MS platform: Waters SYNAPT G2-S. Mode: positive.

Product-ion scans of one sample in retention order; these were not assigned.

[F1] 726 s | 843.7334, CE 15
<ions>
<p mz="165.803" intensity="15"/>
<p mz="228.826" intensity="10"/>
<p mz="269.866" intensity="9"/>
<p mz="304.201" intensity="9"/>
<p mz="353.411" intensity="9"/>
<p mz="428.904" intensity="12"/>
<p mz="441.865" intensity="11"/>
<p mz="457.540" intensity="11"/>
<p mz="467.932" intensity="10"/>
<p mz="488.715" intensity="10"/>
<p mz="533.697" intensity="14"/>
<p mz="573.485" intensity="12"/>
<p mz="586.012" intensity="11"/>
<p mz="611.556" intensity="11"/>
<p mz="615.518" intensity="11"/>
<p mz="615.529" intensity="10"/>
<p mz="652.294" intensity="13"/>
<p mz="658.837" intensity="10"/>
<p mz="672.276" intensity="11"/>
<p mz="699.197" intensity="18"/>
<p mz="710.562" intensity="21"/>
<p mz="843.742" intensity="100"/>
</ions>

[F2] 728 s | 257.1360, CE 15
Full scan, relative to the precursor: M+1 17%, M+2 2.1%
<ions>
<p mz="134.085" intensity="33"/>
<p mz="172.088" intensity="100"/>
<p mz="198.093" intensity="49"/>
<p mz="199.099" intensity="36"/>
<p mz="212.118" intensity="31"/>
<p mz="217.173" intensity="47"/>
<p mz="224.092" intensity="31"/>
<p mz="230.160" intensity="69"/>
<p mz="257.138" intensity="38"/>
</ions>

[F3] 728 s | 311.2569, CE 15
<ions>
<p mz="184.890" intensity="43"/>
<p mz="197.079" intensity="89"/>
<p mz="212.143" intensity="67"/>
<p mz="212.148" intensity="100"/>
<p mz="215.167" intensity="51"/>
<p mz="224.116" intensity="43"/>
<p mz="250.149" intensity="41"/>
<p mz="252.269" intensity="43"/>
<p mz="253.102" intensity="70"/>
<p mz="262.305" intensity="49"/>
<p mz="282.219" intensity="51"/>
<p mz="311.255" intensity="78"/>
</ions>

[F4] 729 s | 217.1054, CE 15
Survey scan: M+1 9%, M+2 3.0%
<ions>
<p mz="107.115" intensity="49"/>
<p mz="110.147" intensity="42"/>
<p mz="110.995" intensity="64"/>
<p mz="123.104" intensity="57"/>
<p mz="123.930" intensity="81"/>
<p mz="124.095" intensity="60"/>
<p mz="125.901" intensity="45"/>
<p mz="130.066" intensity="40"/>
<p mz="135.853" intensity="48"/>
<p mz="147.829" intensity="40"/>
<p mz="148.128" intensity="49"/>
<p mz="153.102" intensity="70"/>
<p mz="160.092" intensity="49"/>
<p mz="160.112" intensity="42"/>
<p mz="162.130" intensity="100"/>
<p mz="171.791" intensity="49"/>
<p mz="175.099" intensity="72"/>
<p mz="176.102" intensity="83"/>
<p mz="201.169" intensity="70"/>
<p mz="203.144" intensity="68"/>
<p mz="205.040" intensity="40"/>
<p mz="214.246" intensity="60"/>
</ions>

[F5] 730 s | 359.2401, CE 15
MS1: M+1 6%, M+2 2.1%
<ions>
<p mz="144.004" intensity="5"/>
<p mz="246.940" intensity="8"/>
<p mz="250.093" intensity="6"/>
<p mz="275.048" intensity="4"/>
<p mz="287.068" intensity="4"/>
<p mz="293.124" intensity="6"/>
<p mz="313.199" intensity="4"/>
<p mz="317.140" intensity="10"/>
<p mz="359.241" intensity="100"/>
</ions>

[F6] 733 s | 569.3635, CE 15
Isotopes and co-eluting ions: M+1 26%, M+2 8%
<ions>
<p mz="146.073" intensity="100"/>
<p mz="184.887" intensity="66"/>
<p mz="251.161" intensity="36"/>
<p mz="297.704" intensity="69"/>
<p mz="302.139" intensity="32"/>
<p mz="312.873" intensity="27"/>
<p mz="314.119" intensity="62"/>
<p mz="335.877" intensity="55"/>
<p mz="363.445" intensity="39"/>
<p mz="374.878" intensity="42"/>
<p mz="376.900" intensity="27"/>
<p mz="430.881" intensity="27"/>
<p mz="440.354" intensity="43"/>
<p mz="449.237" intensity="38"/>
<p mz="453.673" intensity="51"/>
<p mz="488.044" intensity="55"/>
<p mz="495.561" intensity="47"/>
<p mz="535.389" intensity="28"/>
<p mz="549.030" intensity="31"/>
<p mz="564.898" intensity="36"/>
<p mz="569.356" intensity="33"/>
<p mz="569.368" intensity="37"/>
</ions>

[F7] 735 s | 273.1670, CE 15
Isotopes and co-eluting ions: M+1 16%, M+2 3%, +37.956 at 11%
<ions>
<p mz="103.043" intensity="13"/>
<p mz="115.091" intensity="19"/>
<p mz="133.075" intensity="25"/>
<p mz="148.077" intensity="36"/>
<p mz="150.105" intensity="12"/>
<p mz="215.115" intensity="13"/>
<p mz="215.147" intensity="12"/>
<p mz="216.111" intensity="11"/>
<p mz="238.106" intensity="13"/>
<p mz="257.194" intensity="21"/>
<p mz="273.167" intensity="100"/>
</ions>

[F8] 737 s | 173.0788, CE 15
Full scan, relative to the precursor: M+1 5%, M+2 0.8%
<ions>
<p mz="107.050" intensity="51"/>
<p mz="112.035" intensity="41"/>
<p mz="114.899" intensity="46"/>
<p mz="117.988" intensity="73"/>
<p mz="118.087" intensity="85"/>
<p mz="132.116" intensity="95"/>
<p mz="133.066" intensity="56"/>
<p mz="140.967" intensity="49"/>
<p mz="146.835" intensity="46"/>
<p mz="150.022" intensity="100"/>
<p mz="153.181" intensity="44"/>
<p mz="154.866" intensity="49"/>
<p mz="156.979" intensity="44"/>
<p mz="157.941" intensity="61"/>
<p mz="158.073" intensity="41"/>
<p mz="158.095" intensity="78"/>
<p mz="158.102" intensity="50"/>
<p mz="160.174" intensity="78"/>
<p mz="164.084" intensity="63"/>
<p mz="165.131" intensity="83"/>
<p mz="170.077" intensity="39"/>
<p mz="170.799" intensity="51"/>
</ions>

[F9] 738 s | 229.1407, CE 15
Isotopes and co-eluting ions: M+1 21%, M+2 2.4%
<ions>
<p mz="107.061" intensity="48"/>
<p mz="116.051" intensity="52"/>
<p mz="118.063" intensity="44"/>
<p mz="135.107" intensity="42"/>
<p mz="146.093" intensity="32"/>
<p mz="147.097" intensity="32"/>
<p mz="148.113" intensity="58"/>
<p mz="149.073" intensity="28"/>
<p mz="161.088" intensity="46"/>
<p mz="166.203" intensity="100"/>
<p mz="168.018" intensity="36"/>
<p mz="199.096" intensity="42"/>
<p mz="199.133" intensity="36"/>
<p mz="200.954" intensity="44"/>
<p mz="229.143" intensity="22"/>
</ions>

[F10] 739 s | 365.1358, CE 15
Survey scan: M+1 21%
<ions>
<p mz="131.006" intensity="29"/>
<p mz="213.010" intensity="38"/>
<p mz="224.031" intensity="23"/>
<p mz="272.045" intensity="43"/>
<p mz="278.049" intensity="28"/>
<p mz="307.147" intensity="29"/>
<p mz="326.965" intensity="23"/>
<p mz="365.131" intensity="100"/>
<p mz="365.139" intensity="54"/>
</ions>

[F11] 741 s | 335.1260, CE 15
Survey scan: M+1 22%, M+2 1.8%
<ions>
<p mz="103.042" intensity="100"/>
<p mz="108.020" intensity="61"/>
<p mz="136.116" intensity="87"/>
<p mz="138.018" intensity="65"/>
<p mz="174.204" intensity="72"/>
<p mz="179.900" intensity="78"/>
<p mz="182.079" intensity="63"/>
<p mz="198.833" intensity="89"/>
<p mz="215.948" intensity="74"/>
<p mz="224.198" intensity="67"/>
<p mz="237.765" intensity="98"/>
<p mz="241.732" intensity="83"/>
<p mz="253.114" intensity="83"/>
<p mz="254.143" intensity="57"/>
<p mz="285.287" intensity="93"/>
<p mz="297.771" intensity="65"/>
<p mz="298.020" intensity="98"/>
<p mz="305.208" intensity="61"/>
<p mz="308.182" intensity="57"/>
<p mz="317.124" intensity="72"/>
<p mz="321.008" intensity="72"/>
<p mz="322.110" intensity="72"/>
</ions>

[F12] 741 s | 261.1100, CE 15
<ions>
<p mz="107.061" intensity="54"/>
<p mz="108.071" intensity="70"/>
<p mz="122.949" intensity="43"/>
<p mz="139.112" intensity="43"/>
<p mz="202.164" intensity="93"/>
<p mz="208.835" intensity="41"/>
<p mz="238.949" intensity="100"/>
<p mz="245.868" intensity="36"/>
</ions>

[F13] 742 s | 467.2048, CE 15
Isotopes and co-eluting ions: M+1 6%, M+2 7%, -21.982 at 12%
<ions>
<p mz="128.953" intensity="31"/>
<p mz="198.968" intensity="40"/>
<p mz="254.872" intensity="28"/>
<p mz="262.130" intensity="23"/>
<p mz="278.817" intensity="17"/>
<p mz="291.217" intensity="24"/>
<p mz="311.090" intensity="36"/>
<p mz="355.077" intensity="19"/>
<p mz="363.894" intensity="26"/>
<p mz="396.032" intensity="19"/>
<p mz="449.035" intensity="22"/>
<p mz="467.211" intensity="100"/>
</ions>

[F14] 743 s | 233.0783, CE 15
<ions>
<p mz="102.046" intensity="100"/>
<p mz="135.103" intensity="96"/>
<p mz="186.111" intensity="70"/>
<p mz="191.115" intensity="74"/>
<p mz="221.105" intensity="70"/>
</ions>

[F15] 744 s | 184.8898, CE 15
<ions>
<p mz="102.991" intensity="69"/>
<p mz="104.921" intensity="70"/>
<p mz="107.855" intensity="53"/>
<p mz="107.989" intensity="60"/>
<p mz="110.862" intensity="50"/>
<p mz="139.102" intensity="60"/>
<p mz="141.165" intensity="97"/>
<p mz="146.068" intensity="73"/>
<p mz="153.136" intensity="87"/>
<p mz="156.085" intensity="50"/>
<p mz="158.070" intensity="57"/>
<p mz="162.144" intensity="53"/>
<p mz="168.082" intensity="66"/>
<p mz="171.079" intensity="100"/>
<p mz="177.807" intensity="77"/>
</ions>

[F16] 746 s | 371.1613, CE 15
<ions>
<p mz="161.906" intensity="59"/>
<p mz="173.081" intensity="56"/>
<p mz="208.068" intensity="38"/>
<p mz="241.255" intensity="59"/>
<p mz="285.222" intensity="49"/>
<p mz="311.082" intensity="44"/>
<p mz="330.204" intensity="54"/>
<p mz="365.274" intensity="100"/>
</ions>

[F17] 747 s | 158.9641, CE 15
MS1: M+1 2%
<ions>
<p mz="115.055" intensity="41"/>
<p mz="116.051" intensity="100"/>
<p mz="143.070" intensity="50"/>
<p mz="144.062" intensity="56"/>
<p mz="147.078" intensity="50"/>
</ions>

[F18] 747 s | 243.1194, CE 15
<ions>
<p mz="117.060" intensity="24"/>
<p mz="124.085" intensity="100"/>
<p mz="144.078" intensity="19"/>
<p mz="148.085" intensity="21"/>
<p mz="170.083" intensity="43"/>
<p mz="171.093" intensity="61"/>
<p mz="171.103" intensity="18"/>
<p mz="184.892" intensity="19"/>
<p mz="187.119" intensity="38"/>
<p mz="206.153" intensity="19"/>
<p mz="243.120" intensity="60"/>
</ions>

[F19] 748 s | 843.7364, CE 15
<ions>
<p mz="140.069" intensity="27"/>
<p mz="158.966" intensity="10"/>
<p mz="184.972" intensity="7"/>
<p mz="245.114" intensity="9"/>
<p mz="369.882" intensity="13"/>
<p mz="371.151" intensity="11"/>
<p mz="409.848" intensity="7"/>
<p mz="503.144" intensity="17"/>
<p mz="519.439" intensity="12"/>
<p mz="529.305" intensity="11"/>
<p mz="537.490" intensity="13"/>
<p mz="560.470" intensity="12"/>
<p mz="566.533" intensity="8"/>
<p mz="588.501" intensity="7"/>
<p mz="605.911" intensity="7"/>
<p mz="625.426" intensity="8"/>
<p mz="700.616" intensity="9"/>
<p mz="710.269" intensity="11"/>
<p mz="729.690" intensity="11"/>
<p mz="800.407" intensity="8"/>
<p mz="843.736" intensity="100"/>
<p mz="843.747" intensity="35"/>
</ions>

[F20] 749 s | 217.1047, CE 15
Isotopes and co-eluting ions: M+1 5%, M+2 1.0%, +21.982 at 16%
<ions>
<p mz="101.091" intensity="57"/>
<p mz="115.026" intensity="51"/>
<p mz="121.949" intensity="49"/>
<p mz="126.095" intensity="65"/>
<p mz="127.101" intensity="55"/>
<p mz="129.873" intensity="59"/>
<p mz="133.968" intensity="63"/>
<p mz="141.103" intensity="73"/>
<p mz="143.072" intensity="47"/>
<p mz="146.099" intensity="45"/>
<p mz="151.113" intensity="45"/>
<p mz="169.846" intensity="61"/>
<p mz="180.225" intensity="53"/>
<p mz="184.119" intensity="63"/>
<p mz="184.867" intensity="82"/>
<p mz="186.800" intensity="47"/>
<p mz="189.189" intensity="78"/>
<p mz="199.010" intensity="63"/>
<p mz="200.095" intensity="65"/>
<p mz="202.800" intensity="100"/>
<p mz="209.933" intensity="55"/>
<p mz="217.108" intensity="64"/>
</ions>

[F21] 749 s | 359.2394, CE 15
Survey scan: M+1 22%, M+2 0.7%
<ions>
<p mz="139.892" intensity="5"/>
<p mz="147.195" intensity="5"/>
<p mz="160.945" intensity="6"/>
<p mz="199.096" intensity="5"/>
<p mz="222.141" intensity="7"/>
<p mz="254.830" intensity="13"/>
<p mz="257.273" intensity="4"/>
<p mz="263.117" intensity="7"/>
<p mz="290.313" intensity="6"/>
<p mz="306.836" intensity="5"/>
<p mz="312.027" intensity="12"/>
<p mz="321.009" intensity="5"/>
<p mz="355.374" intensity="7"/>
<p mz="359.243" intensity="100"/>
</ions>

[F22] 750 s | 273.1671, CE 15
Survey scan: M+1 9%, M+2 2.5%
<ions>
<p mz="120.080" intensity="12"/>
<p mz="149.998" intensity="12"/>
<p mz="150.893" intensity="28"/>
<p mz="169.081" intensity="23"/>
<p mz="186.129" intensity="12"/>
<p mz="189.152" intensity="18"/>
<p mz="204.151" intensity="22"/>
<p mz="230.074" intensity="13"/>
<p mz="234.109" intensity="12"/>
<p mz="270.991" intensity="35"/>
<p mz="273.166" intensity="100"/>
</ions>

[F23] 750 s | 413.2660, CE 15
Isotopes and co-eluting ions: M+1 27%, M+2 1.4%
<ions>
<p mz="135.003" intensity="22"/>
<p mz="183.160" intensity="36"/>
<p mz="199.124" intensity="32"/>
<p mz="202.857" intensity="13"/>
<p mz="219.020" intensity="13"/>
<p mz="231.060" intensity="14"/>
<p mz="235.103" intensity="19"/>
<p mz="349.895" intensity="25"/>
<p mz="356.908" intensity="13"/>
<p mz="371.163" intensity="100"/>
<p mz="372.871" intensity="14"/>
<p mz="405.123" intensity="20"/>
<p mz="413.267" intensity="47"/>
</ions>

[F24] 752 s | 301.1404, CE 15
<ions>
<p mz="101.108" intensity="99"/>
<p mz="136.152" intensity="59"/>
<p mz="138.850" intensity="36"/>
<p mz="149.022" intensity="79"/>
<p mz="149.900" intensity="40"/>
<p mz="156.099" intensity="34"/>
<p mz="189.969" intensity="31"/>
<p mz="203.948" intensity="34"/>
<p mz="204.175" intensity="100"/>
<p mz="206.125" intensity="30"/>
<p mz="209.860" intensity="30"/>
<p mz="215.751" intensity="46"/>
<p mz="223.773" intensity="39"/>
<p mz="227.118" intensity="30"/>
<p mz="235.086" intensity="40"/>
<p mz="240.083" intensity="31"/>
<p mz="251.012" intensity="31"/>
<p mz="253.305" intensity="67"/>
<p mz="261.110" intensity="43"/>
<p mz="263.079" intensity="37"/>
<p mz="292.251" intensity="43"/>
<p mz="299.289" intensity="47"/>
</ions>

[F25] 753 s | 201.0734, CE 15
<ions>
<p mz="109.642" intensity="32"/>
<p mz="110.428" intensity="41"/>
<p mz="130.053" intensity="39"/>
<p mz="149.690" intensity="41"/>
<p mz="160.075" intensity="41"/>
<p mz="162.105" intensity="100"/>
<p mz="175.315" intensity="36"/>
</ions>

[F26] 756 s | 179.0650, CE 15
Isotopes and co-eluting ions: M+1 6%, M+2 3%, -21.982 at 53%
<ions>
<p mz="108.004" intensity="22"/>
<p mz="120.077" intensity="28"/>
<p mz="122.077" intensity="18"/>
<p mz="135.015" intensity="24"/>
<p mz="136.022" intensity="37"/>
<p mz="148.112" intensity="22"/>
<p mz="164.120" intensity="18"/>
<p mz="167.063" intensity="24"/>
<p mz="170.903" intensity="20"/>
<p mz="179.063" intensity="100"/>
</ions>

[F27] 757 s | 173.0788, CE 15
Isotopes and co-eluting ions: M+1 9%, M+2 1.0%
<ions>
<p mz="109.104" intensity="54"/>
<p mz="117.060" intensity="52"/>
<p mz="118.115" intensity="42"/>
<p mz="119.088" intensity="42"/>
<p mz="128.050" intensity="38"/>
<p mz="130.068" intensity="33"/>
<p mz="132.082" intensity="38"/>
<p mz="134.097" intensity="46"/>
<p mz="136.918" intensity="40"/>
<p mz="137.893" intensity="46"/>
<p mz="138.053" intensity="48"/>
<p mz="143.056" intensity="57"/>
<p mz="143.061" intensity="61"/>
<p mz="144.081" intensity="73"/>
<p mz="145.810" intensity="35"/>
<p mz="150.105" intensity="58"/>
<p mz="153.108" intensity="38"/>
<p mz="156.837" intensity="37"/>
<p mz="157.091" intensity="56"/>
<p mz="158.097" intensity="48"/>
<p mz="168.197" intensity="100"/>
<p mz="168.209" intensity="88"/>
</ions>

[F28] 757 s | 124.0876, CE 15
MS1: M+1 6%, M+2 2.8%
<ions>
<p mz="104.409" intensity="28"/>
<p mz="124.086" intensity="100"/>
</ions>

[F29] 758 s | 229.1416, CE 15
<ions>
<p mz="118.066" intensity="19"/>
<p mz="128.051" intensity="24"/>
<p mz="133.061" intensity="26"/>
<p mz="144.084" intensity="27"/>
<p mz="148.085" intensity="61"/>
<p mz="148.092" intensity="19"/>
<p mz="149.073" intensity="33"/>
<p mz="159.107" intensity="37"/>
<p mz="174.128" intensity="19"/>
<p mz="189.114" intensity="41"/>
<p mz="196.118" intensity="36"/>
<p mz="204.087" intensity="27"/>
<p mz="212.067" intensity="26"/>
<p mz="229.143" intensity="100"/>
</ions>

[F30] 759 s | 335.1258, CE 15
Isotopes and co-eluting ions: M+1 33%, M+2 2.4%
<ions>
<p mz="139.019" intensity="41"/>
<p mz="152.144" intensity="53"/>
<p mz="200.868" intensity="55"/>
<p mz="207.083" intensity="75"/>
<p mz="215.893" intensity="39"/>
<p mz="230.139" intensity="41"/>
<p mz="261.100" intensity="43"/>
<p mz="295.094" intensity="45"/>
<p mz="296.772" intensity="100"/>
</ions>
